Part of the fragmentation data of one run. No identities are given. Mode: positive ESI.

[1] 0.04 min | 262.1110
73.0475 44, 91.0579 44, 221.0849 12, 239.0950 100, 248.7495 4

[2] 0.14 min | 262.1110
73.0474 51, 91.0578 57, 101.9176 3, 221.0844 12, 224.2785 4
239.0670 3, 239.0949 100

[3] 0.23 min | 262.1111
66.0634 3, 73.0475 43, 91.0578 53, 221.0840 10, 224.2739 5
239.0950 100

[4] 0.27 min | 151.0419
73.0475 62, 75.0269 30, 75.0442 96, 77.0235 31, 91.0578 66
93.0546 47, 95.0337 37, 95.0860 73, 100.9361 100, 109.0651 51
123.0814 30, 151.0419 100

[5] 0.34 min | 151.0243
67.0548 40, 81.0705 62, 93.0693 35, 95.0861 63, 100.0247 53
105.0702 99, 109.0649 46, 117.9666 68, 123.0809 85, 128.0196 100
151.0246 91

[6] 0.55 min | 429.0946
63.9314 6, 132.0034 8, 134.0192 6, 149.0302 9, 191.0407 16
210.7896 5, 293.1191 100, 302.9435 6, 303.3375 8

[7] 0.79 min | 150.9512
61.0113 63, 62.0192 3, 70.9585 4, 72.9378 15, 73.0474 75
90.9482 9, 91.0579 100, 102.9302 4, 105.9174 5, 109.0155 8
114.0736 4, 120.9407 19, 135.9278 11, 138.9513 15, 150.9510 19

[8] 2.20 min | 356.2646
57.0706 11, 74.0970 100, 89.0601 4, 156.0311 5, 335.0921 5

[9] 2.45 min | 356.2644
57.0705 11, 74.0970 100, 103.0295 4, 105.9201 4, 112.0012 4
214.1651 4, 221.0918 10

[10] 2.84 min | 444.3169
74.0971 100, 89.0602 8, 141.8205 6, 161.8786 7, 217.7661 14
217.7907 12, 249.1401 7, 303.3113 7

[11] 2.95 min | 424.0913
62.9824 33, 143.0082 9, 187.9753 87, 195.0505 98, 202.9987 98
204.0082 6, 274.0129 5, 302.0910 7, 319.3015 4, 329.0498 9
376.0258 4, 378.1041 22, 400.3988 3, 424.0916 100

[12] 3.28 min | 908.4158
208.0581 10, 274.1414 15, 318.1312 100, 336.1418 5, 359.1584 3

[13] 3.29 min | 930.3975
186.0501 24, 212.0294 19, 230.0401 58, 340.1131 100

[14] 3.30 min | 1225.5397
89.9228 4, 164.0437 4, 186.0495 11, 200.1601 4, 212.0293 11
223.9576 8, 230.0399 32, 340.1129 100, 340.1579 6, 413.7892 4
635.2556 8

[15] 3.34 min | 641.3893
57.0707 3, 74.0971 100, 89.0605 5, 133.0864 5, 222.9649 5
224.2532 3, 415.2539 13, 417.6977 3, 488.3417 15, 539.0992 3

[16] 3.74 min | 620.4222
50.9423 6, 57.0706 7, 74.0970 100, 116.9273 6, 209.8370 7
214.8188 6, 303.3205 12, 495.2426 12

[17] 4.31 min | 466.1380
58.0659 9, 99.0683 14, 101.0604 9, 113.8622 6, 128.0821 100
174.1138 10, 212.8016 6, 223.1872 11, 246.0036 6

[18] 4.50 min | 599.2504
65.8864 4, 95.9230 4, 146.0238 4, 218.0605 4, 223.9642 6
234.1288 5, 261.1398 7, 273.1391 4, 305.1288 8, 331.1432 8
332.1513 9, 336.3941 4, 394.1541 9, 466.1745 15, 555.2198 20
577.5077 4, 599.2509 100

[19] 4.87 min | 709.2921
62.9824 13, 90.9771 100, 212.0295 22, 244.0558 100, 332.1466 55
354.1284 5, 400.1335 3

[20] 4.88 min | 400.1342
61.9684 3, 62.9825 10, 90.9771 100, 212.0298 16, 217.0247 21
244.0556 42, 276.8033 3, 303.3357 7, 332.1466 35, 359.2556 3

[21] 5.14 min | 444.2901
59.9392 2, 74.0971 5, 121.0889 13, 134.0968 2, 272.2041 2
280.1701 15, 362.6928 2, 429.2624 2, 444.2899 100

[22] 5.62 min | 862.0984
217.1998 29, 288.9798 5, 303.3269 9, 310.9993 54, 312.9789 18
322.9400 5, 326.9944 43, 330.9894 31, 354.9901 100, 488.7041 5

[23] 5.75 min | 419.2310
57.0706 16, 71.0862 12, 74.0971 100, 85.1015 6, 149.0236 12
346.1407 6

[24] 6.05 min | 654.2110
50.9491 5, 70.0657 12, 118.0760 6, 181.1329 13, 190.1552 5
209.1281 7, 220.0998 5, 248.0945 45, 273.9698 6, 291.1697 10
301.0163 66, 302.0230 33, 319.0259 8, 329.0107 100, 346.0365 6
377.7762 5, 398.0690 16, 426.0642 45, 444.0751 5, 467.4626 5

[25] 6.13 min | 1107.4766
138.0526 5, 303.3171 8, 326.9930 6, 331.1625 6, 348.1887 6
368.0386 16, 369.0403 12, 370.0352 100, 370.0903 3, 374.1703 3
376.1849 12, 411.0619 3, 635.1717 9, 677.2169 3, 678.2117 24

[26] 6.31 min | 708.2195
60.9913 4, 166.1428 5, 207.0661 5, 222.9336 6, 228.1600 3
248.0942 6, 277.8632 4, 303.0312 4, 303.1685 7, 325.0118 12
329.0106 59, 331.1621 13, 368.0199 16, 370.0353 5, 399.9878 6
400.0457 100, 676.1954 5

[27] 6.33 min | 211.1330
63.0317 5, 69.0705 5, 70.0657 16, 71.0497 14, 86.0968 13
95.0858 9, 107.0860 9, 111.0445 21, 123.0807 100, 125.0962 19
127.9785 5, 141.0907 6, 151.1120 11, 153.0912 69, 165.1273 10
193.1217 8, 193.1584 8, 211.1314 78

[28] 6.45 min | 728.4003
64.0170 4, 392.9347 4, 523.4123 5, 543.2930 11, 700.3995 6
710.3903 12, 728.3993 100

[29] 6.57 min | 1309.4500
153.1384 8, 181.1336 36, 190.0648 4, 191.0735 7, 206.0601 5
207.0680 19, 209.1286 22, 221.1079 8, 222.1146 8, 268.9855 6
269.9902 4, 270.9813 4, 285.9869 5, 287.9835 5, 291.1702 100
292.1731 4, 299.0177 18, 301.0352 86, 302.0379 8, 303.0316 74
303.3393 3, 339.0466 6, 341.0488 7, 346.0557 14, 348.0535 12
355.0444 25, 357.0422 21, 383.0390 75, 384.0430 8, 385.0371 67
426.0808 28, 428.0789 23, 557.2966 4, 636.2182 36, 637.2221 4
638.2176 35

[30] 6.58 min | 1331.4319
138.0528 3, 251.1372 6, 324.9954 7, 326.9926 6, 331.1630 4
348.1891 10, 360.1532 6, 368.0372 100, 369.0385 8, 370.0351 82
374.1688 8, 375.1770 5, 376.1851 15, 536.1141 4, 538.1138 7
633.1700 19, 635.1669 18, 676.2101 31, 678.2094 32

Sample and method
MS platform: Q Exactive HF
Preparation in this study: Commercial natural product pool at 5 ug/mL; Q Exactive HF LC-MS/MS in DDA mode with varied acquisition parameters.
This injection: method: DDA, apex trigger off; dose: 5 ug/mL; material: commercial natural products pool
Study: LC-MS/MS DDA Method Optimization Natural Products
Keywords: Natural compounds, Parameters, DDA
